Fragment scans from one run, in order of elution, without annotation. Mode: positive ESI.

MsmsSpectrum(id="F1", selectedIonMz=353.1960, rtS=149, peakList={137.0580: 892, 175.0839: 1242, 181.0445: 892, 186.0578: 1146, 207.1242: 1051, 222.9459: 1179, 295.0797: 828, 303.0802: 1370, 307.9563: 796, 351.0725: 1560, 351.1054: 988, 351.1715: 955, 351.2101: 2325, 353.1919: 10000})

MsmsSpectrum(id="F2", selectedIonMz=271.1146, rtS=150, peakList={99.0428: 801, 125.0560: 897, 133.0549: 930, 141.0458: 865, 154.0939: 769, 165.0655: 1154, 187.1266: 994, 209.0937: 833, 211.0090: 801, 216.1705: 1154, 224.1006: 994, 237.1124: 769, 244.1518: 769, 271.1139: 10000})

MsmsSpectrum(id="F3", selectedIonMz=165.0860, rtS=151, peakList={97.0604: 845, 105.0317: 634, 105.0603: 798, 107.0449: 1010, 109.0528: 516, 125.1004: 469, 128.0515: 399, 132.9745: 399, 137.0588: 469, 139.0507: 469, 147.1129: 446, 163.0759: 563, 165.0848: 10000})

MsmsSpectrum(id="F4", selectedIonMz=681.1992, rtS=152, peakList={181.0484: 1416, 182.0482: 786, 279.1216: 701, 337.1052: 3311, 338.1034: 757, 365.1363: 10000, 365.1911: 828, 366.1405: 2230, 367.1730: 912, 383.2188: 631, 435.1583: 687, 497.1299: 533, 519.1626: 1010, 681.1964: 6201})

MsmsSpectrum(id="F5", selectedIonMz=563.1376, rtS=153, peakList={181.0498: 462, 213.0467: 546, 221.0396: 398, 231.0509: 969, 249.0642: 404, 249.1128: 803, 337.1084: 1804, 338.1090: 430, 365.0839: 635, 366.0869: 539, 387.1364: 1059, 388.1410: 321, 527.1593: 334, 563.1375: 10000})

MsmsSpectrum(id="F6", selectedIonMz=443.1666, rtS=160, peakList={151.1102: 395, 229.0208: 381, 233.0757: 1027, 238.1031: 461, 245.0984: 513, 253.0561: 513, 255.0351: 381, 266.0935: 408, 281.1198: 395, 295.1408: 395, 365.0885: 447, 391.2073: 605, 441.2427: 776, 443.1667: 10000})

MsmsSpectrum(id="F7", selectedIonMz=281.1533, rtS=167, peakList={107.0456: 10000, 121.0599: 870, 133.0607: 9043, 134.0687: 1029, 147.0789: 3667, 158.9944: 1232, 161.0933: 1434, 177.0061: 1044, 183.1032: 797, 185.0455: 1841, 187.1094: 7305, 188.1160: 1160, 268.0965: 9307, 269.0969: 1087})

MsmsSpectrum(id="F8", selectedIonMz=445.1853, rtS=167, peakList={109.1012: 260, 113.0630: 260, 185.0434: 273, 221.0469: 260, 223.1327: 234, 233.0764: 1267, 268.0930: 305, 281.1007: 286, 285.1895: 247, 364.1729: 344, 422.6558: 247, 442.2501: 351, 443.1317: 364, 445.1848: 10000})

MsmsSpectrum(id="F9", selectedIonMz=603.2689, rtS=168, peakList={227.0571: 533, 245.0688: 1470, 247.0761: 116, 263.0796: 983, 291.1198: 130, 307.1496: 152, 323.1472: 122, 365.1412: 180, 415.1642: 10000, 416.1668: 2045, 417.1685: 410, 418.1692: 112, 419.1599: 141, 433.1732: 483})

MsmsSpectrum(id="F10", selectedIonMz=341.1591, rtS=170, peakList={126.0255: 731, 139.0360: 885, 141.0534: 829, 163.0728: 3484, 164.0769: 801, 169.0471: 10000, 170.0551: 8818, 171.0590: 1138, 175.0745: 1334, 263.1283: 1053, 291.1216: 1686, 339.1052: 983, 339.1812: 2360, 341.1551: 2852})

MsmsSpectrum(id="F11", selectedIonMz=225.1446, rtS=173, peakList={106.0327: 686, 123.1104: 976, 143.1057: 871, 159.1058: 765, 161.9533: 712, 162.0054: 686, 171.9925: 739, 189.1264: 1135, 195.0665: 818, 202.1003: 765, 207.1385: 6519, 208.1425: 1187, 223.0905: 686, 225.1460: 10000})

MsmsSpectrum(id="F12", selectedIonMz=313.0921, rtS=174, peakList={105.0284: 1426, 125.0569: 1259, 149.0567: 10000, 151.0361: 1069, 156.1093: 760, 163.1095: 1259, 185.0948: 713, 203.0618: 713, 258.1139: 713, 259.0845: 736, 263.1026: 760, 295.0801: 998, 297.1764: 974, 311.1461: 927})

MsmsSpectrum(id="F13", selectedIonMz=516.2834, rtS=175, peakList={145.0523: 784, 233.0784: 2959, 283.0291: 731, 305.1325: 1088, 306.1390: 749, 307.1173: 1230, 307.1550: 1979, 308.1526: 1266, 309.1736: 1890, 347.1130: 695, 355.0967: 784, 462.3033: 784, 513.2905: 802, 516.2823: 10000})

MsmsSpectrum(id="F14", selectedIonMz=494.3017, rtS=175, peakList={133.0819: 3333, 215.0191: 2139, 233.0775: 4812, 267.0529: 6260, 281.1360: 3491, 283.0217: 2484, 283.1495: 4087, 284.1573: 2893, 285.0637: 5347, 301.0960: 6040, 303.0307: 10000, 304.0310: 3333, 459.1342: 4561, 460.1378: 3113})

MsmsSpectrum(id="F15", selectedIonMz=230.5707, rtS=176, peakList={105.0296: 10000, 145.0150: 607, 149.0582: 1364, 150.0655: 556, 160.9886: 1579, 163.0257: 1350, 178.9993: 1724, 179.9981: 532, 181.0382: 794, 197.0128: 3316, 198.0112: 500, 207.0528: 1532, 215.0211: 4035, 225.0654: 1345})

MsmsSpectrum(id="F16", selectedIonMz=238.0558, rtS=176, peakList={81.0252: 466, 105.0296: 10000, 106.0329: 1042, 149.0552: 6816, 150.0597: 1002, 182.9429: 439, 182.9709: 837, 193.1135: 398, 200.9864: 398, 203.0564: 411, 210.9923: 714, 212.9849: 1852, 213.9836: 919, 230.9945: 535})

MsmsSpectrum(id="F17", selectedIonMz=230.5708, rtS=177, peakList={105.0293: 10000, 106.0326: 1482, 145.0156: 636, 149.0556: 3150, 150.0600: 1139, 160.9849: 1083, 161.9932: 433, 163.0247: 2984, 178.9988: 3004, 181.0343: 622, 197.0089: 4785, 207.0538: 1649, 215.0216: 5073, 225.0669: 1341})

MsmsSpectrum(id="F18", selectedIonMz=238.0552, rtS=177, peakList={105.0292: 10000, 109.0854: 836, 133.0984: 2600, 149.0569: 4180, 200.9880: 1083, 201.0793: 805, 203.1487: 805, 207.0554: 1083, 212.9731: 2106, 215.0612: 1146, 220.9904: 2322, 221.0742: 898, 227.0066: 1083, 229.0974: 805})

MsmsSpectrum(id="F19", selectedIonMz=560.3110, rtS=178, peakList={89.0549: 1255, 133.0810: 1107, 143.0967: 787, 234.0985: 809, 337.1010: 1936, 349.1705: 1255, 349.2033: 1340, 351.1765: 3979, 352.1773: 830, 383.1837: 894, 457.1390: 1170, 471.1542: 809, 558.2704: 809, 560.3052: 10000})

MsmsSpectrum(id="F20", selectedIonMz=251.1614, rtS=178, peakList={138.0393: 833, 146.1004: 934, 163.1308: 732, 166.0667: 934, 182.0374: 606, 201.0777: 657, 201.1007: 1237, 202.0945: 783, 207.0479: 606, 211.0629: 1010, 241.1234: 657, 247.0263: 657, 247.0835: 2222, 251.1617: 10000})

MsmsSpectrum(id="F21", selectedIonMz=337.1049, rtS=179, peakList={127.0724: 66, 221.0767: 84, 247.0799: 68, 262.1140: 53, 288.1434: 75, 291.1405: 53, 321.1631: 59, 330.1484: 69, 335.1216: 92, 335.1818: 2771, 335.2353: 71, 337.1043: 10000})

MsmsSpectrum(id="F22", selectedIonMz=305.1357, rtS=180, peakList={105.0250: 597, 148.0726: 497, 151.0719: 829, 152.0385: 497, 163.0665: 514, 171.1452: 497, 181.0514: 945, 182.0494: 514, 193.1137: 531, 263.0653: 614, 280.0605: 564, 281.0223: 746, 303.1815: 531, 305.1356: 10000})

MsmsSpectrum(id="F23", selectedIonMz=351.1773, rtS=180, peakList={85.0614: 334, 135.0795: 356, 165.0864: 356, 229.0796: 420, 235.0950: 4666, 236.1000: 431, 258.1635: 356, 270.1122: 367, 288.1756: 420, 293.1369: 2026, 325.1369: 410, 333.2049: 646, 349.1806: 1788, 351.1766: 10000})

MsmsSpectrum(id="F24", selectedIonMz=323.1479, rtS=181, peakList={99.0398: 842, 105.0301: 605, 143.0906: 724, 147.0755: 517, 151.0772: 547, 163.1065: 532, 193.1343: 591, 195.0973: 502, 205.0528: 561, 223.1329: 502, 237.0772: 517, 306.2350: 487, 321.1656: 2732, 323.1460: 10000})

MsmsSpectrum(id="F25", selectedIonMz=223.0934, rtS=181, peakList={79.0477: 569, 121.0981: 797, 123.0746: 456, 149.0922: 1139, 165.0893: 638, 173.0762: 547, 179.0021: 478, 183.0820: 615, 192.0835: 501, 194.1048: 752, 195.0328: 706, 205.0752: 752, 213.0848: 478, 223.0931: 10000})

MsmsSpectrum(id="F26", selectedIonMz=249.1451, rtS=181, peakList={99.0382: 540, 107.0435: 560, 125.1028: 700, 142.9473: 600, 151.0355: 760, 156.0378: 640, 178.9947: 500, 215.0207: 680, 218.1094: 520, 224.9746: 640, 226.9727: 1400, 228.0736: 500, 229.0934: 460, 249.1455: 10000})

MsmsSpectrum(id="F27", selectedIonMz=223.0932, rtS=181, peakList={85.0601: 847, 137.0068: 847, 147.0520: 746, 147.1160: 949, 176.1002: 1356, 179.0646: 814, 183.0918: 1254, 187.1110: 847, 190.0723: 881, 196.0715: 847, 200.9676: 983, 207.1326: 847, 210.1001: 847, 223.0932: 10000})

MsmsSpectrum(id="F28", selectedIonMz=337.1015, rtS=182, peakList={126.9848: 118, 153.0461: 81, 169.0464: 213, 170.0558: 154, 202.0662: 84, 209.1500: 90, 275.0694: 95, 278.1451: 98, 297.0452: 149, 321.1723: 90, 333.0591: 87, 335.1453: 199, 335.1825: 822, 337.1050: 10000})

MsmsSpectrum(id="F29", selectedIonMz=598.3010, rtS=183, peakList={184.0708: 8813, 185.0785: 1083, 193.1018: 896, 268.1977: 1000, 307.1662: 875, 335.1793: 1312, 337.1061: 1542, 339.1196: 875, 351.1543: 917, 595.2917: 917, 595.3398: 5376, 596.3008: 854, 596.3486: 1312, 598.2994: 10000})

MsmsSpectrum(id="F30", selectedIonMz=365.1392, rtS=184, peakList={113.0930: 245, 149.0597: 251, 165.1229: 320, 199.1483: 258, 225.0788: 220, 243.1051: 459, 277.1396: 289, 302.1814: 233, 307.1563: 233, 322.1067: 220, 348.0961: 207, 363.1811: 1370, 363.2119: 1100, 365.1370: 10000})

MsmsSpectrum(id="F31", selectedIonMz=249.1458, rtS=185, peakList={97.0925: 251, 109.1034: 251, 125.0176: 271, 147.1130: 313, 177.0755: 292, 188.1148: 282, 189.1263: 261, 212.0401: 365, 218.0455: 261, 219.1077: 271, 220.1048: 459, 223.0388: 407, 226.1167: 376, 249.1455: 10000})

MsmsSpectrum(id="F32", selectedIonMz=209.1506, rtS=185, peakList={87.0387: 903, 99.0393: 870, 99.0770: 1873, 105.0304: 1171, 109.1003: 1305, 119.0796: 1070, 127.0682: 1772, 133.1002: 1405, 149.0555: 10000, 151.1109: 2776, 153.0968: 1237, 163.1369: 1003, 165.0968: 1137, 209.1485: 1538})

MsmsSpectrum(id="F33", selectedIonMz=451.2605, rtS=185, peakList={123.1159: 938, 265.1472: 987, 266.1382: 1037, 327.0447: 840, 337.1632: 864, 356.0761: 1111, 405.1828: 1160, 418.2761: 840, 436.2481: 1062, 448.7970: 840, 449.1724: 889, 449.2143: 3481, 449.2534: 5703, 451.2651: 10000})

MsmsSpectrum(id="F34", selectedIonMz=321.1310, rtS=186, peakList={123.0401: 1376, 129.1324: 1074, 196.0588: 1040, 207.0973: 1040, 212.0890: 1040, 229.0792: 1141, 261.1001: 1208, 273.1432: 1208, 277.1376: 1107, 284.0706: 1510, 301.1448: 1208, 319.1560: 3154, 319.1877: 1711, 321.1336: 10000})

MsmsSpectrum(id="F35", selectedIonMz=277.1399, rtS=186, peakList={85.0612: 520, 173.0935: 465, 177.0124: 520, 180.9924: 576, 191.1055: 520, 199.0728: 688, 217.1784: 558, 230.0995: 465, 235.0585: 558, 235.0953: 613, 238.1257: 483, 261.0445: 502, 268.1528: 800, 277.1424: 10000})

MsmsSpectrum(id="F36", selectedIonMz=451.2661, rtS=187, peakList={167.0778: 512, 179.0651: 389, 183.0990: 434, 251.1234: 667, 283.1295: 423, 296.1597: 634, 335.1488: 612, 375.1964: 389, 377.1535: 623, 435.2369: 490, 435.2873: 445, 449.2144: 1802, 449.2500: 2625, 451.2661: 10000})

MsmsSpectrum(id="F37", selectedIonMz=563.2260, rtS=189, peakList={133.0819: 1099, 249.0939: 1322, 249.1436: 726, 251.1201: 801, 286.0347: 652, 335.1927: 987, 337.1047: 10000, 337.2012: 1322, 338.1080: 1173, 340.1359: 726, 365.1356: 1285, 440.6523: 633, 561.2268: 1006, 561.2687: 1620})

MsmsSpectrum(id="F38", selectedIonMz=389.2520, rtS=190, peakList={153.0521: 618, 170.1011: 637, 203.1119: 598, 207.0907: 677, 227.1120: 558, 235.0496: 916, 259.0657: 717, 263.1673: 538, 291.1974: 538, 345.1252: 637, 346.1383: 618, 387.1592: 996, 387.1967: 1016, 389.2505: 10000})

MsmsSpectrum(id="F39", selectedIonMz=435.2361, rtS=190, peakList={123.0399: 399, 124.0760: 412, 137.0554: 683, 163.0725: 554, 233.0744: 490, 233.1009: 387, 276.1207: 567, 292.1821: 580, 365.1857: 528, 375.2189: 657, 419.2432: 580, 433.2192: 2603, 433.2864: 606, 435.2331: 10000})

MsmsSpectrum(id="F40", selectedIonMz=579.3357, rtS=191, peakList={190.9691: 1047, 267.1593: 3118, 293.1372: 972, 335.1804: 1372, 337.1067: 2544, 338.1309: 1646, 365.1369: 1147, 366.1407: 1372, 367.1436: 1047, 414.2277: 997, 443.1978: 972, 487.5523: 1222, 577.3326: 4089, 579.3437: 10000})

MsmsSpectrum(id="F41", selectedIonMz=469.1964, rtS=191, peakList={227.0903: 1367, 228.0782: 1094, 233.0785: 1338, 261.1075: 1671, 307.1438: 1732, 309.1151: 1246, 351.1117: 1246, 367.2078: 1398, 381.1674: 1185, 408.0096: 1307, 423.1719: 1155, 466.2437: 1946, 467.2591: 10000, 469.2028: 6533})

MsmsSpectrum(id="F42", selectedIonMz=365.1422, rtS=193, peakList={85.0593: 264, 123.0427: 285, 181.0416: 285, 183.0981: 242, 198.0691: 271, 201.0436: 285, 249.1414: 293, 273.0681: 256, 307.1523: 322, 313.1306: 381, 347.1844: 366, 363.1773: 520, 363.2156: 1186, 365.1385: 10000})

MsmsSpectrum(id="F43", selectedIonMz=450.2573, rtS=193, peakList={123.0390: 6237, 161.0568: 5715, 179.0947: 5325, 225.1093: 6626, 227.1292: 4418, 233.0714: 8313, 249.0787: 4285, 321.1088: 7405, 333.1610: 8964, 335.1473: 8835, 393.2287: 7534, 413.2054: 7016, 433.2596: 4418, 448.2552: 10000})

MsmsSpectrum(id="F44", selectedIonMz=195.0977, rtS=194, peakList={105.0345: 493, 112.0200: 878, 121.9549: 514, 137.0591: 621, 137.0967: 664, 148.9733: 450, 153.0837: 471, 155.1094: 578, 167.0693: 471, 172.9765: 514, 184.1010: 535, 190.9852: 428, 193.0974: 385, 195.0958: 10000})

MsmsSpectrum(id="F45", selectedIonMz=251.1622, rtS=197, peakList={165.0810: 345, 178.9848: 594, 215.0188: 441, 215.1374: 345, 217.0733: 326, 221.0815: 498, 243.0981: 383, 251.1608: 10000})

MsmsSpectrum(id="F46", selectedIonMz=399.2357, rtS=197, peakList={109.0599: 1556, 155.1065: 1399, 209.1498: 1583, 227.1220: 1029, 243.0966: 897, 258.8476: 871, 363.2413: 1029, 367.1870: 923, 378.0070: 1187, 384.2568: 923, 397.1853: 2771, 397.2262: 1187, 397.2655: 1214, 399.2365: 10000})

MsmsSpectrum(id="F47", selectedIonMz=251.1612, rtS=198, peakList={133.0991: 203, 137.0600: 210, 151.0449: 270, 167.0673: 210, 175.1073: 293, 191.1020: 278, 197.0922: 248, 206.0628: 225, 209.9675: 255, 232.0772: 285, 233.1519: 195, 236.1395: 195, 241.0831: 195, 251.1603: 10000})

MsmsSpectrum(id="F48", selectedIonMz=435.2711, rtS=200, peakList={147.0769: 519, 149.0561: 508, 175.0735: 431, 195.0663: 442, 227.1222: 453, 249.1385: 464, 263.1307: 442, 319.1420: 464, 321.1716: 552, 383.2068: 652, 401.2171: 475, 433.2147: 2773, 433.2515: 1591, 435.2715: 10000})

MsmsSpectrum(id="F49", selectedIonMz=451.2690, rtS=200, peakList={156.0050: 480, 173.0154: 417, 223.0869: 490, 239.1292: 542, 267.1477: 563, 279.1634: 407, 333.1457: 438, 335.1848: 3003, 336.1852: 771, 353.1898: 375, 368.1927: 553, 393.2206: 1575, 449.2512: 3826, 451.2672: 10000})

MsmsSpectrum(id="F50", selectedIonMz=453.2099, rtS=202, peakList={198.0964: 430, 260.1111: 439, 265.1416: 519, 309.1692: 1548, 311.1729: 439, 334.0941: 479, 335.1821: 2917, 336.1836: 470, 377.1792: 490, 393.2215: 659, 395.2374: 699, 450.2167: 500, 451.2668: 10000, 453.2097: 6562})

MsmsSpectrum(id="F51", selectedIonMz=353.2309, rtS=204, peakList={176.0828: 302, 183.1102: 268, 195.1061: 352, 205.0757: 293, 209.1141: 310, 234.0992: 494, 244.1075: 260, 253.0092: 327, 258.1011: 293, 277.1644: 276, 329.0530: 377, 351.1736: 1231, 351.2041: 1482, 353.2299: 10000})

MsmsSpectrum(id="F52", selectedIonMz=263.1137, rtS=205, peakList={261.1094: 10000, 263.1145: 2506})

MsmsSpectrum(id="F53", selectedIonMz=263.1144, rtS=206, peakList={105.0292: 178, 107.0763: 167, 183.0809: 141, 232.0989: 130, 243.1214: 126, 261.1093: 10000, 261.1637: 126, 263.1128: 2871})

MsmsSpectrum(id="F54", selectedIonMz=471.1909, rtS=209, peakList={213.1069: 1293, 227.0591: 955, 227.1279: 936, 245.0755: 1086, 259.0934: 2416, 261.1097: 3220, 262.1179: 824, 263.0778: 1255, 301.0937: 1329, 302.0996: 1124, 319.1117: 1217, 468.2646: 1011, 469.3009: 843, 471.1926: 10000})

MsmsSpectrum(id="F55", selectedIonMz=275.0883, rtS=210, peakList={115.0043: 731, 147.1010: 705, 150.0587: 679, 151.9994: 862, 174.0795: 757, 185.0946: 679, 219.0769: 1122, 227.1243: 679, 230.1177: 940, 243.1018: 679, 245.9157: 705, 246.1167: 679, 250.9986: 914, 275.0901: 10000})

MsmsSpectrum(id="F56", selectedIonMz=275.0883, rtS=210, peakList={95.0824: 622, 96.0465: 696, 159.0770: 746, 166.0659: 721, 185.0753: 771, 204.0224: 945, 212.0833: 1244, 222.0551: 746, 227.0789: 821, 255.1142: 696, 264.1257: 796, 265.1231: 746, 266.1381: 721, 275.0862: 10000})

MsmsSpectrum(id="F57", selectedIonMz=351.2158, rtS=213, peakList={135.0800: 382, 167.1090: 471, 177.0904: 356, 184.0744: 344, 187.1110: 382, 211.1259: 573, 235.1058: 458, 249.1597: 356, 258.9961: 458, 263.1164: 382, 292.1651: 369, 349.1960: 1145, 349.2359: 547, 351.2144: 10000})

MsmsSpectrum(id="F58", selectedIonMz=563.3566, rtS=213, peakList={243.1427: 533, 261.1035: 670, 277.1401: 478, 285.0193: 505, 321.2036: 601, 335.1496: 492, 337.1062: 1516, 369.1263: 547, 387.2368: 874, 461.2808: 492, 557.3601: 478, 561.2644: 1052, 561.3386: 4741, 563.3543: 10000})

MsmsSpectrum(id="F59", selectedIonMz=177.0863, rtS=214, peakList={83.0765: 900, 105.0309: 1003, 121.0232: 1246, 137.0910: 727, 149.0110: 1177, 149.1186: 554, 153.0823: 1107, 164.0684: 1072, 164.9836: 865, 167.0204: 1281, 171.0300: 623, 177.0884: 10000})

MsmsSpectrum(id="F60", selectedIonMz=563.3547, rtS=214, peakList={217.1034: 696, 245.2012: 677, 309.1919: 659, 337.1114: 2014, 338.1062: 641, 389.2276: 714, 414.0192: 916, 445.2575: 677, 449.2908: 934, 464.3027: 787, 560.3273: 842, 561.2592: 1337, 561.3345: 7437, 563.3572: 10000})

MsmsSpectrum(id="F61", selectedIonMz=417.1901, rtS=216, peakList={121.0670: 1678, 189.1081: 1472, 213.1085: 1233, 231.1241: 1301, 233.0742: 2363, 259.1263: 1267, 262.1321: 1233, 303.1251: 1472, 399.2424: 3904, 403.2477: 2020, 403.3142: 1130, 415.2132: 2432, 415.2545: 1165, 417.1850: 10000})

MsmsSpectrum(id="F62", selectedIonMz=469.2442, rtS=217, peakList={115.0721: 709, 137.0936: 728, 153.0895: 843, 163.0728: 766, 233.0741: 939, 249.1212: 958, 262.0465: 920, 267.0814: 728, 293.2035: 881, 309.1656: 747, 466.2452: 939, 467.2286: 1016, 467.2671: 1379, 469.2409: 10000})

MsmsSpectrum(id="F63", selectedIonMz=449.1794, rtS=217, peakList={133.0599: 515, 167.1145: 260, 227.1261: 301, 233.1117: 285, 241.1422: 779, 257.0974: 326, 259.1481: 423, 309.1525: 280, 351.2207: 321, 411.2384: 290, 429.2434: 897, 430.2499: 489, 447.2650: 1141, 449.1799: 10000})

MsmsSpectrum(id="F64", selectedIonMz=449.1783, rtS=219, peakList={149.0245: 479, 149.0566: 1075, 193.1135: 467, 202.1058: 432, 231.1277: 432, 249.1467: 584, 282.9629: 479, 291.1634: 491, 307.1508: 864, 333.0997: 432, 355.2182: 456, 407.0519: 526, 447.2384: 3574, 449.1788: 10000})

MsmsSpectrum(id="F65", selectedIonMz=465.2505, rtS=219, peakList={149.0582: 1652, 193.0947: 826, 225.1093: 803, 263.1604: 803, 307.1544: 963, 337.1593: 1101, 341.1044: 895, 448.2377: 1078, 462.2843: 1445, 462.3250: 826, 463.1760: 1009, 463.2105: 1582, 463.2666: 8232, 465.2469: 10000})

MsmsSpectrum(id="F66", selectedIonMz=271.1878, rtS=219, peakList={81.0669: 1029, 99.0788: 1158, 149.0582: 964, 159.0640: 997, 165.0115: 1479, 194.0935: 1061, 199.0648: 1125, 214.0695: 1061, 215.0900: 964, 231.0483: 1158, 244.1212: 1061, 249.1311: 1125, 253.0798: 1190, 271.1871: 10000})

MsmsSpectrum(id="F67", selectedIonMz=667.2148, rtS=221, peakList={141.0487: 259, 293.2093: 241, 335.1943: 229, 337.1037: 5107, 338.1084: 1451, 351.1745: 253, 351.2112: 361, 353.0988: 10000, 354.1021: 2427, 356.1120: 265, 504.4112: 313, 665.3412: 367, 665.3801: 409, 665.4191: 409})

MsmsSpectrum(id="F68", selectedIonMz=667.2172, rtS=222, peakList={94.0789: 817, 151.0746: 767, 293.1635: 817, 337.1045: 6084, 338.1073: 1367, 351.1794: 1367, 353.1010: 10000, 353.1915: 933, 354.1046: 2050, 355.1102: 667, 456.0971: 733, 663.4357: 717, 665.3445: 1816, 665.3931: 1533})

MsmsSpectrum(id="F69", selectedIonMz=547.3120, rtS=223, peakList={213.1116: 1353, 233.0733: 1951, 261.1116: 1331, 337.1024: 10000, 338.1104: 1619, 341.1938: 1396, 359.2093: 1287, 373.2057: 1331, 387.1867: 1287, 387.2409: 1619, 511.2887: 1663, 529.2942: 2573, 545.3015: 3813, 545.3510: 3459})

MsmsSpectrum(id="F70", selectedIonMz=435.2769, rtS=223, peakList={163.0744: 913, 189.1076: 820, 204.1470: 702, 216.1097: 726, 223.0916: 726, 225.1117: 726, 280.1640: 679, 331.1902: 937, 334.0792: 820, 346.2013: 890, 416.1337: 913, 419.6760: 820, 433.1409: 749, 433.2547: 10000})

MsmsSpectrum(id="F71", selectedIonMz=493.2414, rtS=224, peakList={151.1105: 310, 171.0209: 300, 225.0759: 338, 299.1533: 319, 336.1418: 310, 395.2912: 310, 399.0830: 413, 437.2441: 329, 441.2835: 338, 490.2546: 620, 491.2575: 1793, 491.3012: 1587, 491.3549: 329, 493.2397: 10000})

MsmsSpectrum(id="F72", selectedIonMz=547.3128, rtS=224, peakList={213.1126: 1455, 227.1291: 2333, 269.1757: 1182, 335.1841: 1515, 337.1043: 10000, 338.0986: 1333, 353.0825: 1545, 369.2300: 2061, 401.2194: 2394, 509.2125: 1576, 512.2804: 1302, 529.2998: 4031, 545.2717: 2152, 545.3375: 4182})

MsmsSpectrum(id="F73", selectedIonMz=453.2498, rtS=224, peakList={95.0443: 461, 149.0560: 401, 165.0860: 496, 197.0166: 366, 223.1632: 425, 249.1843: 496, 263.1647: 709, 285.1273: 425, 289.1586: 378, 291.1669: 437, 393.2173: 531, 451.2118: 649, 451.2628: 3389, 453.2455: 10000})

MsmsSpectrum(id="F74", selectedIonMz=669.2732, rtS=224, peakList={321.1644: 541, 331.1579: 622, 337.1055: 9058, 337.2003: 864, 338.1064: 795, 353.0998: 8999, 353.1396: 714, 354.1046: 2443, 355.1056: 541, 549.2324: 1141, 609.2607: 2120, 610.2504: 1440, 667.3332: 1901, 669.2722: 10000})

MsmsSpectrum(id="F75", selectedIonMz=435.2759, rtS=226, peakList={193.0923: 227, 227.1289: 876, 235.1043: 235, 245.1342: 324, 249.0375: 373, 249.1512: 365, 267.0558: 268, 335.1822: 300, 346.2174: 276, 353.2620: 243, 365.1726: 276, 415.2447: 292, 433.2530: 2101, 435.2718: 10000})

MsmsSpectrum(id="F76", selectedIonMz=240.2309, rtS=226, peakList={83.0668: 367, 105.0313: 612, 125.0922: 294, 156.9514: 343, 163.0718: 1578, 163.1094: 318, 164.0489: 282, 174.9985: 306, 183.0624: 404, 198.0901: 318, 218.9962: 331, 223.1694: 282, 227.0576: 355, 240.2319: 10000})

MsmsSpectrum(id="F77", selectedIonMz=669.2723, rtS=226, peakList={123.0420: 854, 269.1541: 606, 335.0995: 551, 337.1564: 537, 353.0788: 537, 371.2014: 565, 441.1816: 606, 549.2507: 937, 580.1617: 537, 609.2472: 1185, 610.2589: 937, 667.3235: 1350, 667.3738: 1088, 669.2735: 10000})

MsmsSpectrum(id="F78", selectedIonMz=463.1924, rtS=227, peakList={107.0898: 293, 223.0963: 398, 223.1337: 276, 249.1456: 236, 306.1604: 268, 319.0331: 228, 347.1191: 276, 350.0664: 236, 351.1578: 276, 356.1874: 228, 421.2115: 252, 446.1952: 276, 461.2539: 1342, 463.1942: 10000})

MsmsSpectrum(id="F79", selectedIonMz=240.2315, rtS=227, peakList={84.0728: 468, 99.0735: 506, 109.0985: 431, 117.0883: 487, 123.1123: 562, 145.9735: 506, 163.0703: 3464, 165.1620: 468, 180.9588: 562, 191.0249: 618, 201.8806: 468, 217.0950: 656, 219.1104: 524, 240.2319: 10000})

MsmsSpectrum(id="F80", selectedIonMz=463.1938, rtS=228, peakList={107.0839: 339, 155.1063: 443, 207.1397: 356, 243.0804: 356, 245.1754: 331, 249.1103: 417, 342.1466: 331, 347.1136: 609, 407.2936: 287, 445.2754: 513, 460.3301: 331, 461.1997: 339, 461.2593: 895, 463.1929: 10000})

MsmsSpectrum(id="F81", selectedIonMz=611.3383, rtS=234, peakList={207.1457: 2217, 211.0934: 1838, 267.1497: 3190, 292.1225: 2001, 293.1934: 2811, 337.1027: 4324, 365.1353: 2054, 371.2016: 2001, 411.2712: 1892, 477.7162: 2595, 558.0192: 2756, 608.3065: 3513, 609.2914: 2162, 609.3492: 10000})

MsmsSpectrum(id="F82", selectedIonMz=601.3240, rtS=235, peakList={171.1004: 1824, 227.1289: 5601, 281.1799: 1400, 365.1381: 2476, 395.2037: 2085, 397.2209: 2671, 413.2192: 6582, 414.2142: 3159, 415.2172: 1564, 583.3077: 10000, 584.3178: 5210, 598.3397: 2703, 599.2744: 1498, 599.3174: 2605})

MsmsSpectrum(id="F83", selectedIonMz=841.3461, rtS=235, peakList={246.1716: 365, 253.1234: 476, 373.1966: 420, 382.2054: 398, 444.2270: 443, 451.2715: 409, 481.2331: 398, 519.3085: 509, 722.2899: 420, 781.3318: 1095, 782.3253: 597, 838.4273: 531, 839.5153: 387, 841.3480: 10000})

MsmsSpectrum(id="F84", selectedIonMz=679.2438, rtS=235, peakList={227.1618: 850, 313.1670: 583, 335.2214: 667, 337.1082: 5835, 338.1113: 617, 351.2070: 983, 364.2065: 667, 365.1378: 10000, 366.1388: 3867, 367.1420: 1500, 663.3588: 650, 676.3719: 617, 677.3609: 1150, 677.4191: 2134})

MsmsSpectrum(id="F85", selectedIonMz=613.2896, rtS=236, peakList={227.1302: 1589, 285.1078: 932, 304.1593: 869, 365.1396: 826, 405.1279: 784, 425.1852: 4385, 426.1928: 1313, 443.1926: 911, 453.1807: 1886, 547.3333: 826, 610.3493: 805, 611.2453: 1038, 611.3480: 3455, 613.2886: 10000})

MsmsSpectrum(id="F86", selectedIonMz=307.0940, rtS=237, peakList={125.1033: 609, 164.9775: 609, 166.0795: 567, 189.1329: 840, 217.0767: 756, 221.0349: 567, 227.0607: 903, 228.1021: 778, 245.0669: 1975, 263.0768: 1743, 273.1460: 588, 276.1297: 651, 305.1649: 2646, 307.0941: 10000})

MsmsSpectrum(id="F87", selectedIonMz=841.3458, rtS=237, peakList={219.0530: 182, 223.0944: 208, 279.1785: 438, 303.1751: 219, 358.2292: 198, 399.2157: 224, 595.3394: 203, 661.2880: 412, 721.2974: 432, 722.3038: 287, 781.3300: 1417, 781.3907: 219, 782.3240: 672, 841.3470: 10000})

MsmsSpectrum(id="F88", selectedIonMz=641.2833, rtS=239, peakList={181.1270: 342, 227.1277: 900, 245.0681: 751, 263.0758: 736, 397.1542: 364, 401.2221: 387, 453.1812: 2751, 454.1905: 811, 471.1994: 1093, 472.1945: 446, 621.3320: 402, 638.3228: 364, 639.3352: 1338, 641.2859: 10000})

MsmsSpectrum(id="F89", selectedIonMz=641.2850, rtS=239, peakList={227.0613: 509, 227.1286: 590, 237.0831: 509, 245.0644: 563, 426.7272: 482, 453.1781: 1676, 454.1871: 576, 471.1530: 523, 471.1873: 952, 527.7701: 482, 638.4119: 536, 639.2866: 791, 639.3464: 1743, 641.2835: 10000})

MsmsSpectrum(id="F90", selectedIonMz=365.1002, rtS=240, peakList={179.0740: 310, 180.9863: 696, 185.0995: 420, 198.9972: 365, 211.0889: 376, 223.1726: 354, 243.0078: 331, 243.0939: 354, 283.0334: 287, 287.1623: 287, 333.2149: 409, 363.1268: 597, 363.2334: 586, 365.1019: 10000})

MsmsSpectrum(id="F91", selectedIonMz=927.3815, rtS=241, peakList={181.1177: 181, 199.1116: 201, 213.1065: 227, 437.1766: 248, 509.2090: 186, 509.2898: 289, 807.3254: 568, 808.3398: 274, 867.3685: 1792, 868.3582: 547, 919.0087: 222, 924.5494: 237, 925.5412: 268, 927.3839: 10000})

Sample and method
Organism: Homo sapiens
MS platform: maXis
Study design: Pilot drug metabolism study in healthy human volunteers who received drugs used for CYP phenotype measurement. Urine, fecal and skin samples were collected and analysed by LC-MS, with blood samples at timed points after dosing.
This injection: clinical group: healthy; material: skin
Title: DrugMetabolism
Tags: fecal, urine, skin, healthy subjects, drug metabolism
